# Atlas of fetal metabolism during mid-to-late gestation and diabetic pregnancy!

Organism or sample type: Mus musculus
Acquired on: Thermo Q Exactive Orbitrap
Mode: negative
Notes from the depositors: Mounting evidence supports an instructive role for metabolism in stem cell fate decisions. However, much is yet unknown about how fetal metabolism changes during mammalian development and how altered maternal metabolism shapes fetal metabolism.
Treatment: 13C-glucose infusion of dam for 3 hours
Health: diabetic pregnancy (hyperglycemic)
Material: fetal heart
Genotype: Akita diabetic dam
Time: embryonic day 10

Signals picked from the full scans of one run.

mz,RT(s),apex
280.874,1113,1.2e4
262.908,1117,4.5e4
117.040,1117,2.5e4
206.937,1117,2.3e4
416.833,1117,1.3e4
355.878,1124,1.4e4
154.946,1135,3.2e4
152.926,1135,1.9e4
258.948,1139,1.4e4
134.985,1142,8.7e4
182.898,1142,7.0e4
184.952,1142,2.7e4
394.861,1142,2.1e4
184.927,1142,1.4e4
182.992,1146,8.7e4
184.989,1146,2.8e4
182.938,1153,9.3e4
176.941,1153,4.4e4
154.946,1153,3.2e4
184.934,1153,3.0e4
372.877,1153,2.6e4
320.866,1153,1.3e4
182.956,1157,8.7e4
120.971,1160,2.1e5
251.947,1160,4.2e4
316.883,1160,1.7e4
118.008,1160,1.5e4
174.946,1160,1.3e4
160.964,1164,3.9e4
184.954,1168,2.3e4
156.948,1168,1.3e4
183.030,1171,6.3e4
95.004,1171,1.3e4
182.899,1175,6.4e4
182.931,1182,6.7e4
314.886,1185,1.4e5
255.919,1185,2.9e4
154.946,1185,2.7e4
370.843,1185,1.4e4
276.902,1189,2.8e4
328.888,1189,2.5e4
232.937,1189,2.3e4
122.967,1193,3.2e5
234.926,1193,1.2e4
116.928,1196,2.5e5
194.906,1196,1.0e5
105.935,1196,3.8e4
182.988,1200,7.9e4
308.058,1200,1.4e4
184.954,1207,2.1e4
76.990,1207,1.6e4
182.897,1210,6.1e4
252.944,1210,3.7e4
182.992,1217,8.8e4
184.989,1217,3.1e4
194.964,1221,3.0e4
234.933,1221,2.9e4
318.858,1221,1.7e4
182.900,1224,5.1e4
372.915,1224,1.4e4
371.966,1224,1.2e4
194.952,1228,1.8e5
182.988,1228,8.4e4
174.967,1228,1.6e4
154.959,1231,1.0e5
133.017,1231,5.7e4
256.916,1231,2.1e4
416.834,1231,1.4e4
447.997,1231,1.3e4
254.919,1235,2.3e5
182.931,1235,6.7e4
184.952,1235,2.7e4
272.917,1235,2.2e4
238.949,1235,1.6e4
332.897,1242,5.4e4
182.999,1242,2.8e4
178.975,1245,3.5e4
198.949,1245,2.7e4
370.893,1249,1.7e4
272.930,1249,1.5e4
328.925,1256,2.6e5
182.936,1256,9.5e4
182.997,1256,4.1e4
184.933,1256,3.1e4
183.029,1259,7.4e4
254.931,1259,2.9e4
192.919,1259,2.3e4
173.970,1259,2.1e4
354.904,1259,1.6e4
113.035,1259,1.3e4
492.862,1259,1.3e4
184.996,1259,1.2e4
122.967,1263,3.0e5
184.952,1263,2.8e4
192.975,1263,2.5e4
95.003,1263,1.2e4
136.949,1266,2.3e4
174.974,1266,1.3e4
182.938,1273,6.2e4
276.926,1273,2.9e4
330.860,1273,1.6e4
312.911,1277,2.6e4
184.987,1280,3.0e4
292.917,1280,2.8e4
105.935,1287,1.4e4
117.928,1287,1.3e4
183.031,1291,6.1e4
232.950,1291,3.3e4
348.862,1291,2.1e4
182.928,1291,2.0e4
193.108,1301,2.0e4
296.883,1305,2.2e4
172.976,1305,2.1e4
350.895,1305,1.5e4
168.961,1308,7.1e4
182.900,1308,4.5e4
164.939,1308,1.6e4
208.953,1311,1.7e4
96.959,1311,1.7e4
245.978,1311,1.5e4
154.971,1315,5.5e4
228.928,1315,2.0e4
152.983,1318,3.8e4
288.071,1318,1.9e4
243.981,1322,4.4e4
212.950,1322,3.4e4
184.953,1322,2.4e4
268.921,1322,1.9e4
75.993,1322,1.3e4
182.991,1325,7.6e4
182.999,1332,2.4e4
182.982,1336,2.4e4
74.993,1346,8.2e4
182.900,1346,4.8e4
216.916,1346,1.4e4
290.928,1346,1.4e4
115.050,1346,1.2e4
134.960,1350,7.0e4
176.935,1350,3.3e4
322.862,1350,1.6e4
268.072,1353,3.5e4
214.934,1353,3.0e4
132.983,1353,2.9e4
156.942,1357,3.6e5
90.970,1357,3.5e5
114.951,1357,5.8e4
148.961,1357,5.4e4
256.891,1357,4.2e4
188.954,1357,4.1e4
190.918,1357,3.7e4
158.975,1357,3.5e4
150.937,1357,2.5e4
112.935,1357,2.0e4
174.941,1357,1.8e4
266.038,1357,1.5e4
152.970,1357,1.3e4
222.915,1360,2.1e5
140.965,1360,1.8e5
180.958,1360,1.3e5
305.995,1360,2.8e4
168.948,1360,2.1e4
346.877,1360,1.8e4
290.017,1360,1.8e4
240.022,1360,1.7e4
109.040,1360,1.6e4
224.948,1360,1.5e4
284.049,1360,1.4e4
122.967,1364,3.3e5
117.928,1364,1.6e4
350.871,1364,1.3e4
116.928,1367,1.8e5
194.905,1367,1.6e5
182.930,1367,6.1e4
264.161,1367,4.0e4
182.900,1367,3.5e4
377.983,1367,2.7e4
195.906,1367,2.4e4
272.884,1367,1.7e4
409.167,1367,1.3e4
94.968,1367,1.2e4
297.153,1371,2.2e5
339.200,1371,1.1e5
292.192,1371,9.3e4
312.012,1371,6.5e4
414.846,1371,5.6e4
221.154,1371,5.2e4
276.197,1371,4.1e4
235.134,1371,2.6e4
305.216,1371,2.6e4
436.827,1371,2.1e4
498.829,1371,1.8e4
525.974,1371,1.4e4
406.903,1374,1.6e5
235.121,1374,1.5e5
392.864,1374,6.0e4
277.185,1374,5.3e4
291.201,1374,4.4e4
272.019,1374,3.2e4
330.922,1374,2.6e4
207.139,1374,2.4e4
